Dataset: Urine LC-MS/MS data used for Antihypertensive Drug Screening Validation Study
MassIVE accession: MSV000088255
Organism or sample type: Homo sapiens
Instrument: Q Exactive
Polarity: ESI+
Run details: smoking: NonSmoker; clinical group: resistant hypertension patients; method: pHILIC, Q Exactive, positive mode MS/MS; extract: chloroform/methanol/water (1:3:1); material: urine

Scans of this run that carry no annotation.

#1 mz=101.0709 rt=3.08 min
'59.0607' '100'
'60.0444' '21'

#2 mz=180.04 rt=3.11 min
'56.9651' '100'
'97.9911' '10'
'105.0334' '16'
'116.0023' '17'

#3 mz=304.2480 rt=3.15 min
'53.0028' '4'
'55.0544' '10'
'69.0700' '67'
'111.1164' '100'
'199.1686' '13'

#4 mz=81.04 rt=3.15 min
'53.9977' '39'
'54.0342' '100'

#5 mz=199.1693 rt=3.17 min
'53.0026' '10'
'55.0547' '17'
'69.0700' '100'
'111.1164' '70'
'158.1549' '9'

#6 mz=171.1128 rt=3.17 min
'55.0543' '6'
'57.0573' '7'
'72.0444' '23'
'84.0809' '9'
'89.0707' '12'
'108.0804' '9'
'125.1077' '100'
'171.1135' '93'

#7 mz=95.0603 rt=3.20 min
'53.9978' '100'
'54.0343' '84'
'95.0601' '19'

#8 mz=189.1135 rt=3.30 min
'62.9819' '6'
'64.9274' '6'
'66.0341' '60'
'107.0605' '100'
'143.8277' '4'
'148.0871' '50'
'189.1130' '94'

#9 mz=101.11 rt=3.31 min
'59.0606' '100'
'60.0448' '14'
'101.1070' '32'

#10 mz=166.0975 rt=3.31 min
'83.0607' '14'
'124.0867' '100'
'125.0719' '4'
'149.0713' '5'
'166.0974' '13'

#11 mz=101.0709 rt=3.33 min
'59.0606' '100'
'60.0449' '10'

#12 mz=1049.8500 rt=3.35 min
'73.0282' '5'
'89.0055' '33'
'91.0017' '9'
'115.0214' '16'
'143.0163' '100'
'144.0198' '21'
'145.0110' '34'
'161.0268' '10'
'329.2133' '15'
'330.2188' '12'
'331.2106' '11'

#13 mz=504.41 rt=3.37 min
'55.0183' '71'
'89.0053' '47'
'115.0214' '17'
'143.0161' '100'

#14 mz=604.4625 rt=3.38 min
'55.0183' '91'
'71.0918' '4'
'89.0054' '30'
'115.0214' '28'
'143.0159' '100'
'238.1378' '5'
'298.9873' '5'
'360.9257' '6'

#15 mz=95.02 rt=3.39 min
'53.9977' '100'
'54.0342' '76'

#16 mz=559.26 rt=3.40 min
'233.0753' '13'
'235.0794' '17'
'248.0870' '24'
'249.0944' '6'
'250.1040' '46'
'264.1159' '5'
'276.1168' '25'
'292.1488' '14'
'422.2093' '14'
'440.2184' '100'
'466.2032' '13'

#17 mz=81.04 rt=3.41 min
'53.9977' '39'
'54.0342' '100'

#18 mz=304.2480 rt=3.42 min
'53.0028' '6'
'55.0547' '12'
'69.0700' '72'
'111.1163' '100'
'199.1682' '13'

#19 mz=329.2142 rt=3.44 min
'55.0181' '100'
'73.0282' '5'
'89.0052' '39'
'98.9845' '75'
'115.0214' '20'
'143.0160' '37'
'191.8794' '26'
'282.8072' '9'

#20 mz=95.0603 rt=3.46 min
'53.9978' '100'
'54.0343' '86'
'95.0601' '12'

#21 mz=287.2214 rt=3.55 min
'53.0026' '4'
'55.0547' '15'
'69.0700' '88'
'111.1164' '100'

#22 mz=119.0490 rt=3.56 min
'65.0388' '35'
'91.0543' '100'
'109.0645' '6'
'119.0497' '62'

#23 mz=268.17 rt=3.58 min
'92.0581' '5'
'98.9839' '100'
'116.9945' '6'
'119.0495' '12'
'120.0528' '13'

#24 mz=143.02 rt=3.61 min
'100.1115' '5'
'101.0713' '25'
'103.0535' '5'
'128.0615' '100'

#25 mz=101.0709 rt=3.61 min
'59.0606' '100'
'60.0447' '12'

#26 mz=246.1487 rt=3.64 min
'94.0650' '33'
'111.0442' '100'
'146.0602' '20'
'158.0964' '8'
'186.0905' '19'
'204.1026' '19'
'246.1488' '19'

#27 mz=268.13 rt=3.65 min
'91.0541' '9'
'92.0577' '9'
'98.9845' '100'
'119.0493' '19'
'120.0523' '30'

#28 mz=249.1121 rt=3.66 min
'57.0336' '4'
'65.0387' '15'
'67.0544' '13'
'69.0335' '5'
'91.0542' '43'
'95.0487' '42'
'113.0590' '7'
'119.0497' '100'
'161.0967' '7'
'249.1094' '5'

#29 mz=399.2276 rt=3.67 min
'91.0542' '71'
'110.0970' '11'
'115.0542' '12'
'117.0702' '100'
'138.0909' '4'
'160.1122' '6'
'209.1301' '70'
'297.1954' '24'
'353.1833' '13'

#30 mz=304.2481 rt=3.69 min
'53.0025' '5'
'55.0547' '10'
'69.0700' '76'
'111.1164' '100'
'199.1685' '11'
